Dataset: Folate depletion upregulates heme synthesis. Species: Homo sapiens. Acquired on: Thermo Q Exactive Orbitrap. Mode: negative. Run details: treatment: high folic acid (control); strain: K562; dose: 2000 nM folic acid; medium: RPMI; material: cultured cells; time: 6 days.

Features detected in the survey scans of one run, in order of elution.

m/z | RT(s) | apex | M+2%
373.104 | 182 | 1.4e5 | -
240.999 | 182 | 1.3e5 | -
276.072 | 182 | 1.2e5 | -
364.067 | 182 | 1.1e5 | -
388.089 | 182 | 1.1e5 | -
293.078 | 182 | 1.1e5 | -
295.093 | 182 | 1.0e5 | -
309.008 | 182 | 9.7e4 | -
310.057 | 184 | 6.5e5 | -
200.020 | 184 | 5.1e5 | -
268.046 | 184 | 4.6e5 | -
88.004 | 184 | 3.6e5 | -
211.036 | 184 | 3.5e5 | -
102.056 | 184 | 2.6e5 | -
419.064 | 184 | 2.5e5 | -
269.030 | 184 | 1.7e5 | -
822.580 | 184 | 1.5e5 | -
271.009 | 184 | 1.3e5 | -
239.019 | 184 | 1.3e5 | -
392.120 | 184 | 1.3e5 | -
577.105 | 184 | 1.2e5 | -
226.043 | 184 | 1.2e5 | -
331.067 | 184 | 1.2e5 | -
515.067 | 184 | 1.2e5 | -
371.109 | 184 | 1.1e5 | -
347.062 | 184 | 1.0e5 | -
335.052 | 184 | 1.0e5 | -
281.030 | 184 | 9.8e4 | -
363.057 | 184 | 9.7e4 | -
273.072 | 184 | 9.5e4 | -
295.046 | 184 | 8.6e4 | -
487.052 | 184 | 8.3e4 | -
434.094 | 184 | 8.2e4 | -
554.079 | 186 | 2.2e5 | -
285.025 | 187 | 5.3e5 | -
443.094 | 187 | 4.4e5 | -
384.057 | 187 | 4.3e5 | -
131.035 | 187 | 2.9e5 | -
342.047 | 187 | 2.5e5 | -
312.073 | 187 | 2.3e5 | -
260.041 | 187 | 2.0e5 | -
276.535 | 187 | 1.9e5 | -
263.060 | 187 | 1.6e5 | -
335.062 | 187 | 1.3e5 | -
235.036 | 187 | 1.0e5 | -
287.077 | 187 | 1.0e5 | -
301.067 | 187 | 9.7e4 | -
238.127 | 187 | 9.1e4 | -
428.084 | 187 | 9.0e4 | -
383.110 | 187 | 8.1e4 | -
245.946 | 187 | 8.1e4 | -
285.062 | 187 | 7.8e4 | -
367.078 | 187 | 7.7e4 | -
325.067 | 189 | 4.8e5 | -
101.032 | 189 | 4.1e5 | -
144.030 | 189 | 4.0e5 | -
375.057 | 189 | 2.2e5 | -
333.046 | 189 | 2.0e5 | -
123.902 | 189 | 1.3e5 | -
230.038 | 189 | 1.2e5 | -
235.072 | 189 | 1.1e5 | -
126.056 | 189 | 1.1e5 | -
245.049 | 189 | 8.7e4 | -
299.051 | 189 | 8.6e4 | -
233.154 | 189 | 8.3e4 | -
400.089 | 189 | 8.2e4 | -
373.089 | 189 | 8.1e4 | -
226.043 | 189 | 7.9e4 | -
382.078 | 189 | 7.8e4 | -
200.056 | 191 | 4.5e5 | -
139.051 | 191 | 3.8e5 | -
95.025 | 191 | 2.9e5 | -
114.056 | 191 | 2.4e5 | -
383.073 | 191 | 2.4e5 | -
378.068 | 191 | 2.3e5 | -
290.051 | 191 | 2.0e5 | -
295.057 | 191 | 1.8e5 | -
269.078 | 191 | 1.7e5 | -
165.067 | 191 | 1.5e5 | -
194.009 | 191 | 1.4e5 | -
430.099 | 191 | 1.3e5 | -
223.025 | 191 | 1.2e5 | -
244.082 | 191 | 1.1e5 | -
239.140 | 191 | 1.1e5 | -
320.062 | 191 | 1.1e5 | -
302.088 | 191 | 1.0e5 | -
318.055 | 191 | 9.8e4 | -
375.076 | 191 | 8.6e4 | -
109.041 | 193 | 6.4e5 | -
233.030 | 193 | 5.1e5 | -
96.993 | 193 | 3.3e5 | -
270.025 | 193 | 2.7e5 | -
306.060 | 193 | 2.6e5 | -
188.056 | 193 | 2.4e5 | -
75.009 | 193 | 2.2e5 | -
238.036 | 193 | 1.9e5 | -
247.046 | 193 | 1.9e5 | -
272.077 | 193 | 1.9e5 | -
439.099 | 193 | 1.9e5 | -
244.018 | 193 | 1.7e5 | -
390.068 | 193 | 1.6e5 | -
114.936 | 193 | 1.5e5 | -
818.558 | 193 | 1.4e5 | -
220.178 | 193 | 1.3e5 | -
130.931 | 193 | 1.1e5 | -
311.088 | 193 | 9.7e4 | -
116.934 | 193 | 9.6e4 | -
223.072 | 193 | 8.7e4 | -
342.083 | 193 | 8.0e4 | -
453.028 | 194 | 4.7e5 | -
393.085 | 194 | 9.3e4 | -
368.063 | 194 | 8.7e4 | -
128.011 | 195 | 7.6e5 | -
99.045 | 195 | 7.1e5 | -
103.040 | 195 | 7.1e5 | -
127.004 | 195 | 6.7e5 | -
317.051 | 195 | 5.3e5 | -
123.020 | 195 | 4.7e5 | -
100.016 | 195 | 4.6e5 | -
186.955 | 195 | 4.1e5 | -
196.061 | 195 | 3.9e5 | -
215.030 | 195 | 3.9e5 | -
115.040 | 195 | 3.1e5 | -
124.040 | 195 | 2.9e5 | -
215.028 | 195 | 2.6e5 | -
243.062 | 195 | 2.1e5 | -
354.047 | 195 | 1.9e5 | -
387.037 | 195 | 1.8e5 | -
152.989 | 195 | 1.7e5 | -
238.072 | 195 | 1.4e5 | -
806.595 | 195 | 1.3e5 | -
329.062 | 195 | 1.3e5 | -
234.062 | 195 | 1.2e5 | -
377.036 | 195 | 1.1e5 | -
231.031 | 195 | 1.1e5 | -
458.094 | 195 | 1.0e5 | -
90.971 | 195 | 9.7e4 | -
377.073 | 195 | 9.4e4 | -
186.017 | 197 | 7.2e5 | -
89.024 | 197 | 6.9e5 | -
168.030 | 197 | 6.8e5 | -
196.025 | 197 | 5.9e5 | -
221.067 | 197 | 5.5e5 | -
113.024 | 197 | 4.2e5 | -
257.030 | 197 | 4.0e5 | -
100.985 | 197 | 3.1e5 | -
197.020 | 197 | 2.9e5 | -
87.045 | 197 | 2.8e5 | -
158.046 | 197 | 2.3e5 | -
296.077 | 197 | 1.8e5 | -
83.014 | 197 | 1.4e5 | -
116.959 | 197 | 1.3e5 | -
226.072 | 197 | 1.2e5 | -
337.078 | 197 | 1.1e5 | -
359.043 | 197 | 1.1e5 | -
154.999 | 197 | 9.8e4 | -
169.098 | 197 | 9.5e4 | -
310.068 | 197 | 9.3e4 | -
385.060 | 197 | 9.2e4 | -
446.094 | 197 | 8.3e4 | -
252.051 | 197 | 8.2e4 | -
235.170 | 197 | 7.7e4 | -
425.034 | 198 | 9.2e4 | -
291.083 | 198 | 8.4e4 | -
129.056 | 199 | 5.9e5 | -
157.123 | 199 | 4.7e5 | -
261.025 | 199 | 3.9e5 | -
277.056 | 199 | 3.7e5 | -
345.063 | 199 | 3.3e5 | -
321.063 | 199 | 2.9e5 | -
204.981 | 199 | 2.1e5 | -
191.056 | 199 | 1.5e5 | -
282.062 | 199 | 1.5e5 | -
415.052 | 199 | 1.3e5 | -
250.035 | 199 | 1.0e5 | -
166.051 | 199 | 9.4e4 | -
411.037 | 199 | 9.1e4 | -
314.088 | 199 | 8.6e4 | -
227.056 | 202 | 4.3e5 | -
72.993 | 202 | 3.0e5 | -
187.053 | 202 | 2.1e5 | -
293.070 | 202 | 2.1e5 | -
73.029 | 202 | 1.9e5 | -
267.051 | 202 | 1.8e5 | -
227.031 | 202 | 1.4e5 | -
545.077 | 202 | 1.4e5 | -
742.542 | 202 | 1.3e5 | -
167.035 | 202 | 1.2e5 | -
383.043 | 204 | 4.2e5 | -
126.019 | 204 | 4.1e5 | -
141.030 | 204 | 2.8e5 | -
187.091 | 204 | 2.5e5 | -
95.980 | 204 | 2.2e5 | -
173.057 | 204 | 2.2e5 | -
339.047 | 204 | 1.8e5 | -
230.030 | 204 | 1.6e5 | -
321.083 | 204 | 1.4e5 | -
183.030 | 204 | 1.1e5 | -
112.051 | 204 | 1.1e5 | -
154.087 | 204 | 1.0e5 | -
181.062 | 204 | 1.0e5 | -
233.154 | 204 | 9.8e4 | -
258.025 | 204 | 9.8e4 | -
342.096 | 204 | 9.7e4 | -
151.015 | 204 | 9.7e4 | -
793.546 | 204 | 8.2e4 | -
382.046 | 204 | 8.0e4 | -
343.067 | 204 | 7.9e4 | -
254.030 | 206 | 7.0e5 | -
230.067 | 206 | 5.9e5 | -
115.004 | 206 | 5.3e5 | -
107.061 | 206 | 4.6e5 | -
72.993 | 206 | 4.0e5 | -
171.139 | 206 | 3.2e5 | -
319.067 | 206 | 2.6e5 | -
259.057 | 206 | 2.6e5 | -
513.052 | 206 | 2.4e5 | -
497.057 | 206 | 2.3e5 | -
87.009 | 206 | 2.2e5 | -
186.995 | 206 | 1.5e5 | -
372.057 | 206 | 1.3e5 | -
248.973 | 206 | 1.2e5 | -
251.067 | 206 | 1.2e5 | -
165.067 | 206 | 1.1e5 | -
416.084 | 206 | 1.1e5 | -
147.030 | 206 | 9.6e4 | -
306.088 | 207 | 1.0e5 | -
307.084 | 208 | 5.0e5 | -
235.046 | 208 | 4.0e5 | -
146.046 | 208 | 2.6e5 | -
136.004 | 208 | 1.9e5 | -
201.051 | 208 | 1.8e5 | -
285.042 | 208 | 1.8e5 | -
96.977 | 208 | 1.6e5 | -
324.073 | 208 | 1.4e5 | -
312.084 | 208 | 8.0e4 | -
352.115 | 208 | 8.0e4 | -
241.035 | 210 | 7.5e5 | -
203.020 | 210 | 6.9e5 | -
274.057 | 210 | 6.3e5 | -
182.046 | 210 | 6.2e5 | -
206.067 | 210 | 2.8e5 | -
93.046 | 210 | 2.7e5 | -
237.040 | 210 | 2.6e5 | -
417.085 | 210 | 1.9e5 | -
136.060 | 210 | 1.7e5 | -
170.009 | 210 | 1.7e5 | -
269.030 | 210 | 1.5e5 | -
234.002 | 210 | 1.4e5 | -
169.025 | 210 | 1.3e5 | -
129.092 | 210 | 1.1e5 | -
236.020 | 210 | 1.1e5 | -
169.062 | 210 | 1.1e5 | -
122.025 | 210 | 1.0e5 | -
231.014 | 210 | 1.0e5 | -
319.031 | 210 | 9.2e4 | -
149.994 | 210 | 9.2e4 | -
343.078 | 210 | 9.1e4 | -
331.067 | 210 | 8.7e4 | -
283.093 | 210 | 8.6e4 | -
113.035 | 210 | 8.0e4 | -
399.057 | 212 | 5.6e5 | -
373.041 | 212 | 5.5e5 | -
110.025 | 212 | 4.1e5 | -
351.057 | 212 | 3.3e5 | -
267.062 | 212 | 2.9e5 | -
300.072 | 212 | 2.7e5 | -
105.046 | 212 | 1.6e5 | -
173.009 | 212 | 1.5e5 | -
255.089 | 212 | 1.3e5 | -
259.064 | 212 | 1.3e5 | -
145.050 | 212 | 1.2e5 | -
201.976 | 212 | 1.2e5 | -
345.083 | 212 | 1.0e5 | -
213.051 | 212 | 9.8e4 | -
209.009 | 212 | 9.5e4 | -
265.035 | 212 | 7.8e4 | -
271.046 | 213 | 5.0e5 | -
408.095 | 213 | 4.4e5 | -
350.088 | 213 | 2.3e5 | -
308.041 | 213 | 1.1e5 | -
334.078 | 214 | 8.0e5 | -
212.056 | 214 | 7.6e5 | -
205.035 | 214 | 7.4e5 | -
185.057 | 214 | 6.1e5 | -
242.030 | 214 | 2.7e5 | -
392.084 | 214 | 2.6e5 | -
150.056 | 214 | 2.3e5 | -
233.012 | 214 | 1.7e5 | -
287.088 | 214 | 1.5e5 | -
175.044 | 214 | 1.5e5 | -
150.020 | 214 | 1.2e5 | -
154.051 | 214 | 1.2e5 | -
166.014 | 214 | 1.1e5 | -
325.056 | 214 | 1.1e5 | -
279.051 | 214 | 1.1e5 | -
291.072 | 214 | 1.0e5 | -
380.080 | 214 | 9.2e4 | -
213.016 | 214 | 8.6e4 | -
323.041 | 214 | 8.1e4 | -
336.083 | 214 | 7.7e4 | -
285.073 | 216 | 6.5e5 | -
335.062 | 216 | 1.4e5 | -
407.099 | 216 | 1.2e5 | -
380.110 | 216 | 8.1e4 | -
345.046 | 217 | 6.1e5 | -
198.041 | 217 | 3.5e5 | -
321.046 | 217 | 2.3e5 | -
98.025 | 217 | 1.9e5 | -
189.040 | 217 | 1.7e5 | -
208.025 | 217 | 1.6e5 | -
341.051 | 217 | 1.6e5 | -
320.062 | 217 | 1.6e5 | -
292.039 | 217 | 1.1e5 | -
191.082 | 217 | 1.0e5 | -
369.058 | 217 | 9.4e4 | -
240.012 | 217 | 8.8e4 | -
142.998 | 217 | 8.4e4 | -
442.128 | 217 | 8.1e4 | -
367.052 | 218 | 3.7e5 | -
313.068 | 218 | 2.7e5 | -
361.041 | 218 | 1.6e5 | -
347.062 | 218 | 1.1e5 | -
81.046 | 219 | 7.2e5 | -
305.051 | 219 | 5.5e5 | -
177.022 | 219 | 4.4e5 | -
355.031 | 219 | 4.4e5 | -
195.030 | 219 | 3.2e5 | -
240.051 | 219 | 3.1e5 | -
249.025 | 219 | 3.0e5 | -
84.009 | 219 | 2.5e5 | -
241.046 | 219 | 2.4e5 | -
335.026 | 219 | 1.7e5 | -
85.029 | 219 | 1.6e5 | -
314.015 | 219 | 1.4e5 | -
335.081 | 219 | 1.1e5 | -
276.044 | 219 | 1.1e5 | -
301.056 | 219 | 1.0e5 | -
286.076 | 219 | 9.4e4 | -
139.015 | 219 | 8.5e4 | -
100.004 | 219 | 8.3e4 | -
315.083 | 219 | 8.0e4 | -
307.067 | 221 | 2.4e5 | -
253.083 | 221 | 2.1e5 | -
203.056 | 221 | 2.1e5 | -
135.945 | 221 | 1.5e5 | -
207.041 | 221 | 1.0e5 | -
185.075 | 223 | 3.1e5 | -
153.019 | 223 | 2.1e5 | -
226.047 | 223 | 1.4e5 | -
127.040 | 223 | 1.3e5 | -
178.026 | 223 | 1.1e5 | -
331.078 | 223 | 9.4e4 | -
370.078 | 223 | 8.4e4 | -
373.078 | 224 | 8.0e4 | -
393.008 | 225 | 6.0e5 | -
289.101 | 225 | 3.9e5 | -
209.057 | 225 | 3.9e5 | -
204.051 | 225 | 3.8e5 | -
184.062 | 225 | 3.7e5 | -
299.088 | 225 | 2.9e5 | -
166.051 | 225 | 2.6e5 | -
203.002 | 225 | 1.8e5 | -
185.037 | 225 | 1.6e5 | -
199.170 | 225 | 1.5e5 | -
289.020 | 225 | 1.4e5 | -
178.014 | 225 | 1.2e5 | -
155.035 | 225 | 1.2e5 | -
213.088 | 225 | 1.2e5 | -
124.004 | 225 | 1.1e5 | -
297.025 | 225 | 1.1e5 | -
351.093 | 225 | 8.7e4 | -
350.073 | 225 | 8.5e4 | -
356.073 | 225 | 8.0e4 | -
763.565 | 225 | 7.7e4 | -
184.998 | 227 | 5.2e5 | -
284.041 | 227 | 3.9e5 | -
184.940 | 227 | 3.8e5 | -
137.036 | 227 | 3.3e5 | -
185.078 | 227 | 2.9e5 | -
371.026 | 227 | 2.4e5 | -
278.034 | 227 | 1.1e5 | -
80.998 | 227 | 1.0e5 | -
343.031 | 227 | 8.6e4 | -
96.993 | 230 | 3.2e5 | -
141.991 | 230 | 1.6e5 | -
98.001 | 230 | 1.6e5 | -
211.036 | 230 | 1.2e5 | -
215.049 | 230 | 8.9e4 | -
153.986 | 232 | 4.9e5 | -
76.970 | 232 | 4.1e5 | -
184.942 | 232 | 3.5e5 | -
125.996 | 232 | 2.2e5 | -
185.024 | 232 | 2.0e5 | -
428.044 | 232 | 1.6e5 | -
193.062 | 232 | 1.3e5 | -
346.041 | 232 | 8.0e4 | -
289.056 | 233 | 2.8e5 | -
215.067 | 234 | 2.5e5 | -
257.077 | 234 | 1.5e5 | -
